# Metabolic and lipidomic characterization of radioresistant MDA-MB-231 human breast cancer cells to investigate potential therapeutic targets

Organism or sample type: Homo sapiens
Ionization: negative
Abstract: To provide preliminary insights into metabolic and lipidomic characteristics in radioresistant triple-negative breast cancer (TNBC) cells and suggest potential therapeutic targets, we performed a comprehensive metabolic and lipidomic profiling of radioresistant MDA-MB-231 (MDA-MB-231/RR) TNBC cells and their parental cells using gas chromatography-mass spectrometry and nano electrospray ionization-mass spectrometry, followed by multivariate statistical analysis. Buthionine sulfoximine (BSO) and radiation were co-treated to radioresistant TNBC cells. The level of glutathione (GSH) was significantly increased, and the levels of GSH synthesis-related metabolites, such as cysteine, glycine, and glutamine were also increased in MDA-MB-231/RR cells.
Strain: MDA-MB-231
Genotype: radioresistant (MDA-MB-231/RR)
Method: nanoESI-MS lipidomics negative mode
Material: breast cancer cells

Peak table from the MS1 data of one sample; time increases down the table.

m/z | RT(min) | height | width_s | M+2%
764.6 | 1.10 | 2.7e3 | 7 | -
610.7 | 1.10 | 6.8e3 | 4 | -
534.6 | 1.10 | 6.5e3 | 1 | -
576.2 | 1.10 | 3.8e3 | 7 | -
1068.5 | 1.10 | 3.7e3 | 6 | -
634.6 | 1.10 | 2.8e3 | 16 | -
806.0 | 1.10 | 5.0e3 | 8 | -
722.5 | 1.10 | 4.2e3 | 1 | -
810.0 | 1.10 | 4.1e3 | 11 | -
591.2 | 1.10 | 4.1e3 | 3 | -
1062.7 | 1.10 | 3.5e3 | 16 | -
883.7 | 1.10 | 3.3e3 | 6 | -
589.7 | 1.10 | 3.2e3 | 3 | -
567.7 | 1.10 | 3.1e3 | 1 | -
1086.1 | 1.10 | 3.1e3 | 8 | -
1068.0 | 1.10 | 2.9e3 | 5 | -
592.1 | 1.11 | 5.9e3 | 3 | -
863.7 | 1.11 | 5.2e3 | 7 | -
578.0 | 1.11 | 5.2e3 | 5 | -
557.2 | 1.11 | 5.1e3 | 2 | -
590.1 | 1.11 | 4.4e3 | 8 | -
509.1 | 1.11 | 4.3e3 | 6 | -
721.6 | 1.11 | 3.3e3 | 3 | -
634.1 | 1.11 | 3.2e3 | 18 | -
716.7 | 1.11 | 3.0e3 | 2 | -
1054.1 | 1.11 | 2.7e3 | 3 | -
886.6 | 1.11 | 6.6e3 | 3 | -
759.4 | 1.11 | 5.7e3 | 14 | -
593.3 | 1.11 | 4.1e3 | 7 | -
577.5 | 1.11 | 3.3e3 | 6 | -
576.0 | 1.11 | 2.9e3 | 1 | -
1087.6 | 1.11 | 2.9e3 | 6 | -
569.2 | 1.11 | 2.9e3 | 2 | -
821.6 | 1.11 | 2.6e3 | 2 | -
864.6 | 1.11 | 3.5e3 | 9 | -
617.0 | 1.11 | 4.0e3 | 11 | -
832.8 | 1.11 | 3.5e3 | 7 | -
762.6 | 1.11 | 3.2e3 | 3 | -
792.6 | 1.11 | 2.9e3 | 2 | -
570.3 | 1.11 | 2.8e3 | 8 | -
624.3 | 1.11 | 2.7e3 | 5 | -
606.9 | 1.12 | 6.9e3 | 8 | -
614.4 | 1.12 | 4.1e3 | 3 | -
1066.1 | 1.12 | 4.0e3 | 5 | -
1066.5 | 1.12 | 3.9e3 | 11 | -
1012.5 | 1.12 | 3.4e3 | 6 | -
820.4 | 1.12 | 3.0e3 | 3 | -
863.4 | 1.12 | 2.9e3 | 2 | -
551.6 | 1.12 | 2.8e3 | 4 | -
789.4 | 1.12 | 6.9e3 | 11 | -
750.6 | 1.12 | 4.9e3 | 5 | -
835.5 | 1.12 | 4.7e3 | 5 | -
617.3 | 1.12 | 3.9e3 | 5 | -
757.5 | 1.12 | 3.7e3 | 7 | -
540.2 | 1.12 | 3.2e3 | 5 | -
630.3 | 1.12 | 4.0e3 | 14 | -
693.6 | 1.12 | 3.3e3 | 5 | -
604.9 | 1.12 | 2.9e3 | 6 | -
720.6 | 1.12 | 2.9e3 | 3 | -
604.4 | 1.12 | 2.7e3 | 1 | -
607.6 | 1.12 | 4.1e3 | 3 | -
580.0 | 1.12 | 3.8e3 | 3 | -
721.5 | 1.12 | 3.2e3 | 5 | -
633.5 | 1.12 | 3.2e3 | 7 | -
581.5 | 1.12 | 2.8e3 | 1 | -
1065.3 | 1.12 | 2.7e3 | 3 | -
887.7 | 1.13 | 5.8e3 | 4 | -
761.2 | 1.13 | 5.4e3 | 3 | -
640.0 | 1.13 | 4.1e3 | 9 | -
1064.7 | 1.13 | 3.6e3 | 4 | -
631.7 | 1.13 | 3.0e3 | 1 | -
773.6 | 1.13 | 2.8e3 | 10 | -
805.5 | 1.13 | 5.3e3 | 6 | -
775.6 | 1.13 | 4.2e3 | 6 | -
836.3 | 1.13 | 3.8e3 | 2 | -
598.6 | 1.13 | 2.9e3 | 3 | -
790.4 | 1.13 | 5.3e3 | 11 | -
789.7 | 1.13 | 5.1e3 | 2 | -
538.3 | 1.13 | 5.1e3 | 8 | -
806.6 | 1.13 | 4.9e3 | 6 | -
539.3 | 1.13 | 4.0e3 | 1 | -
630.2 | 1.13 | 3.9e3 | 6 | -
834.2 | 1.13 | 3.6e3 | 2 | -
591.1 | 1.13 | 3.3e3 | 3 | -
1088.7 | 1.13 | 3.2e3 | 7 | -
617.8 | 1.13 | 3.1e3 | 6 | -
637.0 | 1.13 | 3.1e3 | 11 | -
716.6 | 1.13 | 2.8e3 | 3 | -
758.0 | 1.13 | 5.5e3 | 13 | -
511.1 | 1.13 | 4.6e3 | 4 | -
1061.0 | 1.13 | 3.3e3 | 7 | -
1038.6 | 1.13 | 3.1e3 | 20 | -
509.2 | 1.13 | 5.2e3 | 7 | -
887.3 | 1.13 | 4.4e3 | 1 | -
722.6 | 1.13 | 3.5e3 | 3 | -
1039.4 | 1.13 | 3.4e3 | 5 | -
579.5 | 1.13 | 3.4e3 | 5 | -
1084.3 | 1.13 | 3.0e3 | 3 | -
507.1 | 1.13 | 3.0e3 | 6 | -
1011.7 | 1.13 | 2.9e3 | 3 | -
